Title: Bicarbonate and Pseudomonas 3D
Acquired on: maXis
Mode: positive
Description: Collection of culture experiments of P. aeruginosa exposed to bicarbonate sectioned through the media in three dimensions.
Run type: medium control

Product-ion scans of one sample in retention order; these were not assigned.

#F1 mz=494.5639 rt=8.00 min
45.9230[0.09];
121.0627[0.10];
142.0877[0.07];
184.0744[0.10];
197.0746[0.10];
218.1370[0.07];
251.1740[0.08];
251.1961[0.07];
253.2228[0.08];
268.2954[0.10];
294.3251[0.08];
297.2679[0.09];
301.9889[0.07];
307.2346[0.07];
322.3000[0.07];
323.2642[0.11];
329.2461[0.08];
331.1750[0.08];
331.2618[0.07];
337.2329[0.09];
337.2657[0.10];
355.2113[0.07];
413.3283[0.12];
414.3315[0.08];
433.3645[0.08];
445.3141[0.08];
478.2828[0.08];
494.5668[1.00]

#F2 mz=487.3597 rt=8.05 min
119.0804[0.13];
121.0626[0.13];
132.1041[0.14];
135.1141[0.15];
156.0640[0.15];
161.0565[0.13];
167.0895[0.16];
188.0712[0.16];
193.0931[0.13];
197.1638[0.13];
209.0786[0.14];
211.1099[0.15];
215.0213[0.13];
227.0576[0.20];
231.0862[0.13];
258.2805[0.15];
271.1945[0.14];
301.1361[0.13];
303.2406[0.15];
313.2462[0.14];
315.1772[0.13];
345.1861[0.13];
373.7025[0.13];
391.2895[0.14];
412.3066[0.15];
441.2375[0.13];
473.3572[0.13];
487.3605[1.00]

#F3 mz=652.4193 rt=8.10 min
97.1024[0.09];
106.0847[0.10];
111.1121[0.19];
123.1320[0.08];
141.0897[0.09];
146.0918[0.12];
183.1319[0.09];
184.0694[0.17];
231.1228[0.09];
247.1423[0.08];
270.3181[0.09];
322.2504[0.09];
329.2754[0.10];
335.2589[0.15];
336.2608[0.09];
337.2041[0.10];
337.2573[0.11];
348.2620[0.11];
351.2068[0.09];
388.2408[0.11];
390.2999[0.09];
415.7251[0.09];
421.0924[0.08];
438.3493[0.16];
504.9601[0.09];
511.4036[1.00];
512.4056[0.26];
513.3981[0.11]

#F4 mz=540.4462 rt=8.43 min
91.0620[0.13];
111.0825[0.11];
118.0911[0.10];
125.0716[0.12];
133.0850[0.22];
143.9967[0.13];
144.0587[0.10];
177.1631[0.12];
202.0786[0.11];
212.0904[0.13];
233.1606[0.15];
252.2691[0.12];
255.2003[0.12];
255.2829[0.10];
262.2183[0.12];
264.2665[1.00];
265.2736[0.22];
265.3260[0.14];
266.2685[0.12];
282.2791[0.19];
283.3290[0.10];
286.3090[0.25];
291.2254[0.12];
328.2113[0.12];
329.1628[0.10];
352.2497[0.11];
359.2951[0.13];
538.5885[0.32]

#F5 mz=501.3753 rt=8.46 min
85.0598[0.11];
91.0525[0.11];
105.0672[0.13];
140.0663[0.12];
147.0781[0.10];
158.0068[0.12];
159.0230[0.13];
183.1851[0.09];
184.0686[0.12];
209.0840[0.10];
215.1405[0.10];
223.1028[0.10];
229.1198[0.11];
230.1681[0.12];
231.1644[0.12];
231.2098[0.09];
232.0963[0.10];
236.0713[0.11];
287.2225[0.12];
324.2186[0.13];
329.2455[0.10];
343.2235[0.12];
348.2429[0.12];
435.2860[0.10];
483.3426[0.13];
494.3963[0.11];
498.3113[0.12];
501.3730[1.00]

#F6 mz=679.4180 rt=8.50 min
127.0604[0.08];
184.0715[0.34];
232.0785[0.08];
282.1217[0.09];
289.2581[0.08];
299.1282[0.10];
305.2420[0.11];
319.0925[0.08];
333.2619[0.08];
335.2899[0.08];
337.1379[0.08];
349.2328[0.13];
349.2737[0.39];
350.2659[0.10];
350.3279[0.08];
351.2508[0.87];
351.2941[0.09];
352.2487[0.20];
353.2669[0.95];
354.2669[0.08];
355.3386[0.08];
387.3011[0.09];
391.2817[0.08];
518.4960[0.11];
521.5315[0.08];
599.5149[0.09];
677.3928[0.08];
679.4194[1.00]

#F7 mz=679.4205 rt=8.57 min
91.0564[0.09];
184.0731[0.49];
210.1118[0.08];
215.1788[0.08];
230.1414[0.08];
264.3022[0.06];
272.1382[0.06];
277.1918[0.06];
305.1128[0.07];
305.2483[0.08];
321.2477[0.20];
322.2668[0.08];
324.1866[0.07];
325.1971[0.06];
332.2430[0.06];
351.2549[0.07];
352.2726[0.07];
360.1400[0.06];
380.2822[0.08];
391.3132[0.07];
400.2507[0.07];
417.1809[0.07];
478.8786[0.07];
508.8083[0.07];
536.5162[0.06];
537.5276[0.11];
545.0847[0.06];
679.4178[1.00]

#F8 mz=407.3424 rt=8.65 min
89.0736[0.12];
109.1011[0.11];
115.0862[0.10];
122.0730[0.14];
124.9983[0.15];
125.0739[0.11];
125.1006[0.13];
130.1033[0.10];
133.0815[0.10];
144.0755[0.12];
165.1398[0.13];
172.0022[0.12];
173.1224[0.13];
177.1288[0.14];
179.0415[0.11];
182.0859[0.29];
184.0748[0.26];
186.0728[0.10];
187.0747[0.10];
192.1495[0.10];
194.0500[0.12];
227.1055[0.12];
234.9337[0.11];
249.1617[0.10];
264.2723[0.20];
369.2849[0.12];
405.3299[0.13];
407.3421[1.00]

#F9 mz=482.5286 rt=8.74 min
57.8894[0.10];
93.0744[0.16];
95.0835[0.13];
100.0768[0.10];
107.0885[0.15];
111.1140[0.12];
120.0783[0.13];
132.1019[0.11];
136.0841[0.10];
141.0423[0.10];
181.1225[0.17];
184.0959[0.10];
193.9366[0.12];
208.1351[0.12];
215.0535[0.12];
218.1212[0.13];
222.1126[0.09];
230.2458[0.11];
254.2826[0.30];
258.2806[0.17];
259.2879[0.11];
261.1157[0.12];
264.2731[0.15];
267.0238[0.11];
363.2286[0.11];
464.5236[0.26];
480.5495[0.11];
482.5292[1.00]

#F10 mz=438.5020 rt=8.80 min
86.0988[0.13];
109.0408[0.13];
109.0947[0.13];
112.1156[0.16];
123.1206[0.12];
127.0561[0.13];
131.0914[0.13];
137.0968[0.12];
138.1345[0.12];
140.0687[0.14];
141.1271[0.13];
151.1122[0.13];
167.1407[0.14];
179.0838[0.14];
185.1166[0.12];
217.0605[0.14];
231.2552[0.13];
242.2844[0.12];
258.2802[0.12];
259.0123[0.16];
262.2536[0.14];
280.3045[0.14];
298.2786[0.12];
326.3027[0.24];
326.3376[0.12];
327.3065[0.16];
353.2876[0.12];
438.5005[1.00]

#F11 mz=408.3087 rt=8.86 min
79.0555[0.61];
93.0745[0.57];
94.0204[0.53];
95.0351[0.49];
104.1078[0.50];
105.0694[0.55];
109.1012[0.51];
121.0992[1.00];
123.1142[0.58];
124.9968[0.60];
158.9907[0.47];
166.0609[0.56];
179.1268[0.52];
182.0824[0.94];
183.0860[0.65];
186.1434[0.47];
190.0886[0.47];
206.1487[0.51];
222.1305[0.50];
248.1588[0.54];
250.1789[0.77];
251.1584[0.47];
252.1801[0.49];
261.1093[0.76];
264.2737[0.87];
361.3068[0.50];
405.3055[0.53];
406.3387[0.50]

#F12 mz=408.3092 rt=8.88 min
81.0690[0.40];
86.0954[0.40];
95.0851[0.58];
97.0985[0.42];
100.0888[0.49];
110.1065[0.42];
121.0891[0.37];
128.0597[0.45];
134.0959[0.49];
141.1298[0.38];
148.1199[0.40];
149.0281[0.39];
166.1071[0.37];
167.1258[0.38];
183.0942[0.40];
184.0743[1.00];
185.0739[0.42];
190.0860[0.43];
213.0180[0.45];
236.1698[0.40];
248.1643[0.38];
264.2725[0.67];
270.0079[0.42];
291.2702[0.40];
333.2661[0.40];
338.0589[0.37];
389.3069[0.49];
406.4232[0.38]

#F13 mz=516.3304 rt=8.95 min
86.0952[0.27];
99.0453[0.13];
118.0842[0.17];
124.0878[0.15];
132.1034[0.28];
133.0998[0.26];
147.0832[0.16];
174.1230[0.13];
175.1137[0.14];
177.1209[0.14];
202.1214[0.13];
221.1212[0.13];
231.0952[0.17];
248.1245[0.35];
249.1323[0.24];
253.2006[0.13];
262.1187[0.13];
266.1394[0.13];
267.1381[0.14];
268.1455[0.13];
287.3206[0.16];
344.1825[0.13];
357.2935[0.15];
373.2914[0.14];
378.1541[0.13];
514.3235[0.15];
514.3774[0.14];
516.3290[1.00]

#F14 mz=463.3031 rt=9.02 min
55.9756[0.52];
83.0842[0.46];
112.0422[0.39];
124.0844[0.41];
135.1188[0.39];
149.0950[0.54];
164.9331[0.40];
183.0618[0.39];
185.8886[0.37];
188.1122[0.39];
199.0524[0.33];
214.2526[0.35];
242.2472[0.65];
242.2877[0.36];
256.2529[0.38];
267.2741[0.33];
285.1449[0.34];
286.3176[0.36];
319.2596[0.36];
352.3175[0.44];
363.2401[0.35];
368.3406[0.34];
375.3262[0.38];
433.2654[0.41];
460.3493[0.34];
461.3320[0.86];
461.3523[0.39];
463.2972[1.00]

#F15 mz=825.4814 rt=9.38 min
62.9284[0.08];
86.0945[0.09];
104.1119[0.12];
167.1360[0.08];
184.0725[1.00];
185.0750[0.37];
233.1762[0.08];
261.1961[0.08];
265.9920[0.11];
266.2514[0.07];
279.2279[0.07];
305.9808[0.49];
306.9848[0.19];
313.2079[0.08];
397.2874[0.07];
401.3055[0.07];
455.5111[0.08];
503.3395[0.07];
520.2798[0.07];
523.4376[0.07];
523.6223[0.07];
619.5283[0.13];
646.4841[0.10];
666.4928[0.11];
727.6017[0.07];
766.5835[0.07];
769.4811[0.09];
823.6527[0.07]

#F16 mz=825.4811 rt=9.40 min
102.1096[0.12];
135.1156[0.20];
146.9780[0.11];
177.1661[0.27];
184.0742[1.00];
184.1053[0.11];
206.0517[0.11];
242.0808[0.13];
268.2696[0.13];
305.0229[0.12];
305.9806[0.91];
306.9764[0.13];
307.0015[0.15];
307.9797[0.16];
342.3706[0.11];
473.3488[0.12];
494.5756[0.11];
507.3794[0.11];
510.5440[0.12];
523.4514[0.19];
540.5142[0.15];
563.4913[0.11];
623.5158[0.16];
646.4894[0.11];
768.4916[0.11];
769.5052[0.17];
823.5560[0.12];
825.4848[0.21]

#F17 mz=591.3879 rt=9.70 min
83.0590[0.09];
135.9289[0.09];
137.0902[0.10];
140.0691[0.09];
165.0966[0.09];
166.0277[0.08];
177.1106[0.07];
179.0657[0.09];
184.0717[0.14];
239.1269[0.09];
255.8522[0.08];
293.1833[0.11];
331.1283[0.10];
334.2538[0.09];
352.1797[0.09];
356.0664[0.08];
367.1437[0.10];
461.2611[0.07];
479.2628[0.23];
480.2983[0.08];
490.5158[0.09];
501.4016[0.09];
501.4906[0.09];
536.3260[0.07];
547.4641[0.07];
562.5103[0.09];
573.3158[0.08];
591.3829[1.00]

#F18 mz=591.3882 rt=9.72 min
84.0438[0.07];
105.1104[0.08];
122.0668[0.08];
124.0903[0.08];
134.0652[0.07];
136.0821[0.06];
164.0054[0.06];
170.0970[0.07];
173.1020[0.06];
179.1005[0.07];
184.0731[0.07];
189.0844[0.07];
196.1135[0.08];
249.1436[0.07];
252.3132[0.07];
254.0719[0.07];
255.1789[0.07];
293.2075[0.07];
299.0948[0.07];
309.1652[0.06];
349.1613[0.07];
437.3723[0.07];
479.2650[0.22];
481.2666[0.11];
557.7405[0.07];
589.3049[0.07];
589.4301[0.10];
591.3864[1.00]

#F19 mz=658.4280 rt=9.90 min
155.0948[0.11];
171.1952[0.11];
173.0547[0.09];
184.1474[0.10];
187.1293[0.10];
200.1199[0.10];
219.1395[0.15];
244.1202[0.10];
246.1488[0.20];
252.1283[0.10];
274.1433[0.13];
286.3096[0.26];
292.1562[0.19];
293.1561[0.17];
293.2173[0.10];
310.1729[0.16];
391.2863[0.12];
392.2828[0.10];
414.2665[0.15];
415.2671[0.10];
473.3920[0.09];
486.2860[0.19];
546.2976[0.11];
577.4619[0.13];
598.4032[0.26];
598.6544[0.10];
599.4306[0.18];
658.4286[1.00]

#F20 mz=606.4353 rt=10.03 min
140.0901[0.20];
189.0758[0.19];
205.1138[0.16];
217.1191[0.36];
235.1306[0.48];
249.1429[0.16];
251.0921[0.18];
251.2382[0.23];
258.1485[0.48];
259.1518[0.25];
266.1410[0.15];
274.0007[0.18];
276.1574[1.00];
277.1666[0.51];
322.1641[0.70];
323.1663[0.20];
325.1290[0.16];
336.1790[0.37];
336.3865[0.16];
344.2598[0.15];
365.1837[0.21];
434.2889[0.37];
448.3080[0.21];
457.4134[0.21];
494.3138[0.19];
603.4334[0.22];
604.5807[0.22];
606.4376[0.34]

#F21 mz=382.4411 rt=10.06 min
95.0849[0.14];
106.0661[0.13];
109.0991[0.20];
121.1021[0.16];
127.0716[0.11];
133.1022[0.11];
135.1211[0.12];
151.1174[0.11];
153.1295[0.11];
159.1202[0.14];
165.1220[0.11];
175.1082[0.14];
184.0859[0.12];
185.2116[0.12];
195.1927[0.15];
203.1428[0.11];
212.2293[0.12];
221.1893[0.11];
252.2653[0.11];
264.2683[0.12];
270.2755[0.14];
309.2834[0.11];
318.1559[0.12];
324.3217[0.23];
336.2187[0.12];
355.2263[0.14];
367.3639[0.14];
382.4412[1.00]

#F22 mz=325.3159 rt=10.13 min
83.0834[0.05];
84.0819[0.05];
95.0583[0.05];
95.0827[0.05];
97.1016[0.04];
98.0985[0.09];
98.9642[0.05];
109.1011[0.04];
113.0946[0.05];
119.0826[0.06];
124.0821[0.04];
125.0584[0.05];
126.1255[0.05];
149.1347[0.04];
165.0990[0.04];
168.1834[0.04];
205.9174[0.04];
237.0990[0.05];
266.2839[0.14];
267.2878[0.07];
284.2949[1.00];
284.3397[0.04];
285.2997[0.16];
286.3119[0.10];
287.3164[0.04];
309.2273[0.04];
323.3285[0.04]

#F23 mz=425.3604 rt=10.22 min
88.0765[0.13];
91.0545[0.12];
95.0855[0.13];
98.0665[0.13];
101.0696[0.15];
107.0861[0.13];
109.1013[0.16];
127.1133[0.15];
137.0970[0.12];
191.1424[0.13];
193.1594[0.13];
196.9546[0.12];
198.2221[0.14];
207.1745[0.13];
212.2379[0.13];
225.1656[0.14];
226.2736[0.12];
228.1404[0.12];
235.2478[0.12];
254.2819[0.21];
255.2867[0.12];
268.3149[0.14];
327.2796[0.15];
359.9362[0.12];
364.3243[0.12];
387.3477[0.12];
389.3888[0.15];
425.3600[1.00]

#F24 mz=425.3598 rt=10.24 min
88.0746[0.07];
91.0545[0.06];
105.0734[0.09];
125.0961[0.07];
132.0995[0.06];
135.0771[0.08];
137.0574[0.08];
149.0448[0.06];
156.1758[0.06];
157.1237[0.06];
177.0627[0.08];
198.2186[0.15];
202.2116[0.06];
203.1086[0.07];
215.0912[0.07];
230.2438[0.06];
245.0525[0.06];
257.8813[0.08];
258.2792[0.07];
268.2952[0.06];
308.3330[0.11];
312.3278[0.05];
325.3331[0.05];
351.1503[0.06];
353.1535[0.07];
386.3115[0.08];
413.2799[0.06];
425.3600[1.00]

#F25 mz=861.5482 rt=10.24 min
147.1193[0.16];
149.0632[0.13];
243.1487[0.14];
415.1754[1.00];
416.1829[0.17];
417.1839[0.32];
471.2362[1.00];
472.2384[0.42];
473.2386[0.27];
527.2991[0.89];
528.3026[0.75];
563.2248[0.37];
565.2432[0.14];
581.2300[0.37];
583.3661[0.14];
619.2939[0.20];
620.2935[0.15];
637.2950[0.56];
638.3126[0.15];
675.3472[0.36];
694.3550[0.17];
731.4156[0.35];
732.4202[0.23];
733.4248[0.13];
787.4661[0.17];
788.4745[0.15];
793.4854[0.12];
861.5516[0.15]

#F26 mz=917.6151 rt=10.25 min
290.2121[0.11];
415.1753[0.67];
416.1739[0.28];
471.2406[0.59];
472.2390[0.20];
473.2486[0.12];
527.3021[1.00];
528.3013[0.34];
546.7518[0.10];
563.2253[0.24];
564.2244[0.21];
581.2430[0.57];
581.3438[0.12];
582.2424[0.21];
583.3578[0.13];
619.2873[0.23];
620.2892[0.13];
637.3024[0.46];
638.3008[0.20];
640.4324[0.17];
675.3520[0.27];
675.4096[0.13];
693.3609[0.51];
694.3669[0.20];
731.4139[0.31];
732.4102[0.11];
749.4376[0.16];
787.4928[0.18]

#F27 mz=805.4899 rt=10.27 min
138.0671[0.09];
163.1052[0.08];
166.0942[0.10];
184.0728[1.00];
185.0761[0.09];
194.0917[0.12];
211.0553[0.08];
267.1379[0.09];
383.2159[0.08];
471.2257[0.12];
493.3815[0.08];
522.3585[0.08];
527.2986[0.14];
528.3002[0.17];
563.2440[0.12];
581.2357[0.09];
611.4601[0.08];
619.3106[0.10];
620.5381[0.10];
621.4824[0.14];
640.8759[0.12];
734.4112[0.09];
745.4623[0.11];
745.4965[0.09];
746.4867[0.08];
749.5042[0.12];
802.5667[0.09];
803.5751[0.08]

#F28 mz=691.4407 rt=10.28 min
86.1120[0.07];
109.0680[0.07];
113.0503[0.07];
165.0532[0.06];
184.0725[0.17];
195.0623[0.06];
205.1055[0.08];
213.0789[0.08];
250.1483[0.07];
251.0916[0.67];
252.0877[0.10];
269.1019[0.20];
270.1051[0.12];
298.2768[0.06];
325.1585[0.11];
334.3011[0.06];
353.1205[0.08];
407.3895[0.07];
520.3088[0.11];
549.4911[0.24];
551.4998[0.15];
631.4224[0.21];
632.4453[0.11];
633.4221[0.07];
688.4813[0.12];
688.6307[0.06];
689.4726[0.07];
691.4384[1.00]

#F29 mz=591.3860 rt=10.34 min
81.0691[0.14];
83.0462[0.18];
109.0723[0.16];
124.0880[0.15];
149.0549[0.16];
171.1433[0.14];
177.0551[0.18];
178.0909[0.18];
193.0520[0.18];
193.1432[0.14];
211.0610[0.62];
213.0735[0.30];
249.1936[0.15];
282.0487[0.15];
309.1266[0.15];
310.3077[0.26];
367.1242[0.15];
418.2312[0.20];
419.2365[0.41];
420.2453[0.14];
479.2578[0.25];
479.3450[0.16];
493.3555[0.15];
507.5813[0.14];
531.3589[0.14];
533.3921[0.21];
589.4182[0.30];
591.3891[1.00]

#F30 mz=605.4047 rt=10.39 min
124.0849[0.04];
125.0945[0.04];
151.0747[0.04];
166.1025[0.03];
189.0547[0.04];
197.0858[0.06];
207.0645[0.07];
225.0766[0.39];
226.0776[0.16];
227.0821[0.03];
261.2324[0.03];
262.1457[0.04];
278.2133[0.04];
279.1259[0.03];
313.2793[0.03];
321.1322[0.05];
381.1535[0.09];
433.2618[0.09];
493.2799[0.22];
494.2820[0.07];
545.3828[0.17];
546.3885[0.06];
601.4173[0.03];
602.4440[0.04];
602.4869[0.03];
603.3942[0.07];
603.4534[0.05];
605.4050[1.00]

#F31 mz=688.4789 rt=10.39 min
188.0824[0.15];
203.1833[0.08];
205.0863[0.16];
223.0966[0.12];
233.0796[0.20];
251.0928[1.00];
251.1303[0.12];
252.0962[0.20];
269.1028[0.77];
270.1060[0.09];
290.1393[0.10];
308.1481[0.22];
309.1468[0.09];
325.1672[0.28];
326.1660[0.15];
367.1749[0.11];
549.4930[0.18];
576.3461[0.12];
610.4633[0.09];
627.4518[0.13];
628.4521[0.16];
630.4647[0.11];
631.4170[0.29];
632.4200[0.15];
685.4402[0.32];
686.4489[0.40];
686.5168[0.09];
688.4793[0.90]

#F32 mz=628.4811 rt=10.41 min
95.0917[0.11];
106.0625[0.11];
113.1290[0.11];
132.0992[0.13];
133.0868[0.10];
137.1279[0.09];
147.8733[0.10];
149.0578[0.11];
175.1511[0.10];
179.0797[0.11];
208.1293[0.09];
211.1428[0.09];
212.1347[0.10];
218.1498[0.10];
225.0766[1.00];
226.0756[0.15];
235.2062[0.11];
254.2119[0.09];
264.1258[0.10];
283.1557[0.11];
289.1682[0.09];
299.1368[0.09];
300.1657[0.10];
331.2309[0.10];
399.2375[0.11];
411.2801[0.10];
483.5118[0.10];
625.3904[0.12]

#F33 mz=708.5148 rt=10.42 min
101.0781[0.08];
124.0872[0.29];
184.0725[1.00];
185.0778[0.14];
225.0832[0.08];
240.0909[0.08];
244.1305[0.07];
280.1601[0.08];
297.0946[0.08];
326.1637[0.07];
350.1955[0.09];
413.3225[0.07];
439.2064[0.16];
440.2095[0.08];
495.2677[0.39];
496.2683[0.17];
528.2791[0.07];
551.3317[0.60];
552.3354[0.21];
607.3904[0.53];
608.3964[0.31];
609.4016[0.12];
663.4547[0.79];
664.4579[0.32];
664.5858[0.07];
665.4572[0.26];
704.7990[0.09];
706.4921[0.08]

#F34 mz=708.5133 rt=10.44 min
112.9471[0.10];
124.0874[0.23];
125.0741[0.09];
130.0971[0.14];
149.1474[0.11];
184.0736[0.81];
186.0871[0.11];
216.1488[0.10];
247.1304[0.09];
264.1255[0.08];
289.1071[0.09];
308.1488[0.27];
495.2668[0.33];
496.2673[0.19];
497.2682[0.12];
551.3276[0.64];
552.3316[0.20];
553.3353[0.14];
607.3929[0.88];
608.3952[0.46];
609.3967[0.11];
663.4542[1.00];
663.5277[0.16];
664.4574[0.54];
665.4588[0.11];
666.4702[0.09];
706.5550[0.12];
708.5121[0.09]

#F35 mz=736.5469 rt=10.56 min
120.9664[0.10];
139.0737[0.08];
164.0052[0.09];
173.1309[0.07];
173.2146[0.09];
184.0738[1.00];
184.1127[0.09];
185.0760[0.17];
186.0779[0.08];
258.2815[0.09];
269.2284[0.07];
314.2862[0.11];
377.2206[0.09];
433.2295[0.08];
449.2158[0.08];
551.3175[0.15];
575.4958[0.09];
576.5101[0.08];
592.5424[0.08];
595.4646[0.08];
597.4860[0.08];
598.4877[0.13];
607.3985[0.10];
697.4839[0.08];
733.4770[0.16];
734.4932[0.11];
734.5126[0.17];
734.5621[0.08]

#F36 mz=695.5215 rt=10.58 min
118.0865[0.12];
229.1419[0.07];
246.1125[0.06];
246.1523[0.06];
247.1552[0.10];
256.1360[0.13];
258.1982[0.07];
267.0992[0.07];
274.1423[0.21];
275.1246[0.07];
275.1477[0.07];
284.1260[0.06];
292.1577[0.23];
302.1353[0.13];
308.2118[0.06];
320.1509[1.00];
321.1583[0.16];
322.1545[0.07];
322.1973[0.06];
323.0793[0.07];
338.1644[0.10];
347.2584[0.06];
376.2115[0.15];
394.2238[0.12];
439.2202[0.08];
588.3531[0.09];
622.5068[0.07];
639.5443[0.07]

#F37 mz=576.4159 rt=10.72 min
94.0744[0.12];
124.0843[0.18];
146.0797[0.16];
149.0304[0.12];
153.0713[0.12];
165.1297[0.11];
171.1300[0.11];
181.0367[0.11];
190.1269[0.11];
192.0725[0.11];
253.1533[0.12];
294.2767[0.11];
319.2311[0.11];
362.3844[0.12];
363.1725[1.00];
364.1749[0.16];
365.1725[0.13];
419.2356[0.43];
420.2378[0.20];
475.2984[0.32];
476.3046[0.15];
492.5471[0.21];
493.2444[0.11];
529.2914[0.15];
536.5862[0.21];
537.5901[0.11];
573.4216[0.12];
574.4553[0.11]

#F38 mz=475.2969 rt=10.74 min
86.0953[0.11];
96.0864[0.10];
121.0146[0.11];
157.1413[0.09];
177.1078[0.08];
189.0677[0.10];
203.1825[0.09];
204.1073[0.09];
209.1133[0.10];
216.1108[0.10];
237.2431[0.10];
251.0453[0.58];
252.0487[0.27];
253.0573[0.08];
281.9616[0.09];
307.1103[1.00];
308.1131[0.15];
333.2745[0.09];
362.3806[0.09];
363.1722[0.71];
364.1728[0.11];
401.3492[0.10];
409.2611[0.10];
419.2299[0.10];
431.2114[0.09];
456.5595[0.10];
473.4016[0.10];
473.4839[0.17]

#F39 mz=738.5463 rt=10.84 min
118.0827[0.14];
123.1166[0.17];
124.9986[0.12];
138.9820[0.13];
164.0063[0.33];
181.0530[0.15];
184.0752[0.19];
227.2049[0.10];
233.2220[0.13];
239.0564[0.11];
289.2721[0.13];
311.1219[0.12];
357.0651[0.10];
365.2513[0.12];
381.1489[0.10];
472.2901[0.12];
507.3708[0.10];
526.3829[0.12];
575.5024[0.10];
577.5095[0.10];
593.5732[0.12];
597.4879[0.14];
601.5182[0.31];
627.5106[0.15];
695.4816[0.11];
696.4360[0.13];
697.4622[0.10];
738.5512[1.00]

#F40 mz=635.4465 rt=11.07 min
99.0768[0.13];
137.0943[0.17];
151.1121[0.13];
207.1225[0.14];
258.2608[0.12];
264.2663[0.31];
265.0874[0.14];
276.2950[0.14];
280.8537[0.16];
282.2903[0.16];
285.1508[0.13];
341.3183[0.13];
355.1355[0.17];
400.3889[0.15];
401.3640[0.13];
405.2723[0.12];
409.1858[0.15];
415.1401[0.14];
447.3078[0.14];
521.3033[0.40];
522.3174[0.12];
524.3153[0.12];
536.5710[0.12];
587.2867[0.15];
588.3325[0.15];
633.3527[0.14];
633.4303[0.45];
635.4442[1.00]

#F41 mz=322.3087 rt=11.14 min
81.0669[0.07];
97.0492[0.07];
97.0708[0.10];
99.0412[0.08];
120.0780[0.07];
122.0948[0.08];
136.0814[0.07];
137.0944[0.07];
149.0203[0.08];
151.0877[0.09];
171.0750[0.07];
174.1306[0.11];
175.0735[0.08];
179.1050[0.07];
192.1436[0.08];
194.1549[0.11];
199.1530[0.07];
201.1723[0.07];
209.1731[0.10];
213.0868[0.07];
214.1220[0.08];
219.0476[0.09];
235.2046[0.08];
261.1793[0.10];
279.0975[0.10];
283.3243[0.09];
320.2979[0.07];
322.3080[1.00]

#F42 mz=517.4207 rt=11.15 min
135.0538[0.64];
152.0740[0.73];
159.1157[1.00];
165.0859[0.79];
165.1114[0.71];
166.0015[0.99];
183.1769[0.81];
186.0833[0.80];
198.1108[0.75];
203.1791[0.73];
205.1190[0.68];
211.1124[0.75];
233.1573[0.88];
269.3377[0.81];
291.1945[0.71];
320.3334[0.65];
376.3696[0.64];
415.3917[0.79];
442.3565[0.72];
460.8156[0.71];
469.4023[0.68];
471.4333[0.69];
473.3819[0.69];
474.3209[0.77];
498.4675[0.65];
502.3396[0.84];
514.5357[0.87];
515.3456[0.79]

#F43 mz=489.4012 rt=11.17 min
111.0891[0.45];
121.1001[0.47];
124.0846[0.32];
126.0208[0.47];
135.0820[0.32];
139.1063[0.32];
166.0944[0.38];
195.1263[0.32];
217.1315[0.37];
233.1461[0.38];
239.2377[0.46];
242.2883[0.40];
270.3180[0.30];
285.0110[0.32];
298.3387[0.39];
315.2202[0.32];
356.2317[0.32];
363.2254[0.31];
405.3220[0.30];
445.3694[0.38];
445.4121[0.36];
446.3726[0.33];
447.3559[0.40];
447.4358[0.42];
451.4139[0.31];
486.4478[0.41];
486.4996[0.45];
487.4149[1.00]

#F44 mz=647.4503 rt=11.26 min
57.0757[0.13];
161.1337[0.14];
170.9769[0.11];
185.0983[0.13];
211.0597[0.13];
226.1277[0.12];
245.1085[0.12];
252.2690[0.21];
264.2705[0.21];
282.2780[0.12];
286.1447[0.40];
304.1535[0.39];
311.3009[0.20];
322.1579[0.19];
325.1942[0.11];
332.1350[0.13];
365.3108[0.11];
369.2705[0.12];
373.3000[0.11];
378.2285[0.17];
423.1912[0.12];
434.3218[0.12];
435.3457[0.12];
490.3480[0.19];
535.3227[0.24];
536.3305[0.11];
587.4269[0.11];
647.4501[1.00]

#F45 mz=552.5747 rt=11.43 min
59.8989[0.17];
86.9926[0.15];
101.0721[0.16];
121.1027[0.15];
165.1663[0.17];
207.1784[0.15];
226.2577[0.16];
235.1715[0.17];
254.2846[0.31];
270.3170[0.29];
282.3165[0.29];
284.2946[0.16];
296.3004[0.15];
298.2746[0.16];
308.3383[0.15];
358.2882[0.15];
376.3493[0.17];
380.3900[0.17];
444.3060[0.16];
478.4984[0.21];
492.5530[0.23];
494.5710[0.20];
498.0264[0.17];
532.5461[0.19];
534.5665[0.66];
535.5641[0.17];
550.5479[0.25];
550.6313[1.00]

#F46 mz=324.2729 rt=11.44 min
92.8983[0.09];
93.0555[0.08];
99.0148[0.16];
100.0208[0.14];
101.0059[0.07];
107.0905[0.09];
108.0781[0.07];
113.0273[0.19];
126.0901[0.10];
127.0428[0.09];
132.0794[0.09];
150.1395[0.11];
153.0864[0.08];
159.0764[0.07];
161.0784[0.09];
164.1150[0.07];
172.1723[0.08];
198.0671[0.09];
207.1894[0.08];
237.0967[0.09];
238.1600[0.11];
271.1790[0.08];
282.3229[0.13];
283.2288[0.09];
295.2877[0.10];
322.1760[0.10];
322.2462[0.15];
324.2730[1.00]

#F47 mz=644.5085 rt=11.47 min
118.0846[0.22];
124.0873[0.31];
130.9800[0.22];
167.0638[0.30];
167.1075[0.22];
179.0627[0.22];
181.0820[0.22];
187.8095[0.26];
195.0693[0.21];
209.0872[0.21];
211.0637[0.34];
213.0769[1.00];
214.0783[0.36];
231.0925[0.29];
235.0607[0.27];
253.0724[0.41];
254.0775[0.28];
257.2432[0.22];
261.1861[0.28];
309.1328[0.26];
354.2189[0.21];
391.2803[0.36];
397.2852[0.24];
408.4005[0.22];
507.4502[0.24];
536.3231[0.31];
642.6275[0.22];
644.5115[0.27]

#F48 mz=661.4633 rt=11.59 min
121.1022[0.07];
134.0949[0.05];
138.0952[0.07];
161.0604[0.06];
165.0889[0.05];
166.0942[0.06];
169.0716[0.07];
198.0806[0.07];
207.0689[0.06];
220.1352[0.06];
225.0972[0.07];
254.1602[0.06];
274.2544[0.07];
291.2293[0.12];
308.1100[0.06];
309.1472[0.07];
338.1976[0.06];
437.2209[0.08];
475.5006[0.07];
521.4487[0.07];
541.4249[0.06];
549.3375[0.11];
550.3369[0.08];
552.3679[0.06];
557.3923[0.06];
658.6358[0.07];
659.5156[0.11];
661.4667[1.00]

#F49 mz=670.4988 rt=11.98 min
117.0908[0.08];
118.0889[0.13];
160.1179[0.07];
166.0939[0.09];
177.1128[0.09];
181.0471[0.07];
204.1410[0.15];
221.0116[0.09];
222.1360[0.08];
265.0457[0.10];
276.1278[0.07];
278.1240[0.10];
291.2220[0.09];
375.2910[0.08];
401.3008[0.08];
446.2560[0.08];
532.5151[0.09];
539.5013[0.10];
558.3837[0.14];
559.2794[0.09];
559.3863[0.13];
560.3800[0.09];
667.3987[0.12];
667.4519[0.09];
668.4252[0.09];
668.4813[0.09];
668.6458[0.08];
670.5032[1.00]

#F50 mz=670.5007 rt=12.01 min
177.0945[0.07];
199.0749[0.08];
203.0599[0.09];
221.0828[0.09];
239.0916[0.10];
249.1366[0.08];
265.1463[0.09];
276.1238[0.08];
277.1181[0.10];
278.1060[0.08];
278.1445[0.08];
281.1776[0.09];
293.1591[0.07];
310.2034[0.07];
337.2525[0.07];
369.2124[0.08];
446.2615[0.07];
515.5157[0.07];
558.1617[0.07];
558.3793[0.32];
559.3810[0.11];
565.6066[0.07];
583.4981[0.07];
601.4487[0.07];
646.5493[0.08];
667.3107[0.07];
667.5778[0.08];
670.5027[1.00]

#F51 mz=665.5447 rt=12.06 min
97.1008[0.09];
116.0741[0.12];
122.0670[0.11];
147.1200[0.09];
150.0953[0.09];
177.1286[0.15];
199.0505[0.10];
202.1239[0.24];
203.9604[0.08];
204.1403[0.34];
220.0976[0.09];
237.2225[0.09];
237.2929[0.09];
250.1408[0.11];
266.1421[0.10];
276.1234[1.00];
277.1250[0.12];
278.1238[0.10];
294.1369[0.08];
294.1789[0.14];
295.1378[0.11];
296.1324[0.09];
551.3370[0.09];
552.3604[0.11];
558.3661[0.13];
607.3813[0.11];
607.4235[0.09];
663.3962[0.16]
